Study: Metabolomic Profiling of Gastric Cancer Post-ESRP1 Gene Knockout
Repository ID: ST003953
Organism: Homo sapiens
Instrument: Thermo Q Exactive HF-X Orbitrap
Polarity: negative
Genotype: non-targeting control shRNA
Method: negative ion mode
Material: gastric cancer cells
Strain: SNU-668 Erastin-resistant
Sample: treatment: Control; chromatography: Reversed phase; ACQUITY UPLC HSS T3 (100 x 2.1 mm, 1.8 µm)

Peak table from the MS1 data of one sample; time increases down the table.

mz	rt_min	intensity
176.8358	6.52	1.8e6
393.2772	6.52	1.1e6
223.8854	6.52	1.1e6
173.8418	6.52	7.1e5
460.6471	6.52	6.0e5
134.8875	6.52	5.9e5
147.0289	6.52	5.2e5
118.8988	6.52	4.6e5
416.6656	6.52	4.1e5
443.6843	6.52	4.0e5
458.6500	6.52	3.9e5
199.7934	6.52	3.7e5
143.8642	6.52	3.4e5
420.6599	6.52	3.1e5
292.8066	6.52	2.9e5
786.5279	6.52	2.9e5
134.8963	6.53	1.6e6
138.8891	6.53	1.1e6
211.9460	6.53	7.4e5
302.7456	6.53	6.2e5
723.5202	6.53	5.8e5
195.7994	6.53	5.5e5
218.1029	6.53	4.4e5
733.5494	6.53	4.4e5
125.8722	6.53	3.7e5
170.8473	6.53	3.5e5
144.0657	6.53	3.5e5
561.5977	6.53	3.4e5
346.7273	6.53	3.4e5
466.3295	6.53	3.0e5
266.8037	6.53	1.5e6
102.9309	6.53	7.2e5
778.5146	6.53	5.8e5
752.4989	6.53	4.7e5
187.9336	6.53	2.9e5
137.8909	6.54	3.0e6
134.8642	6.54	3.0e6
197.8573	6.54	1.2e6
342.7330	6.54	8.2e5
239.7601	6.54	7.1e5
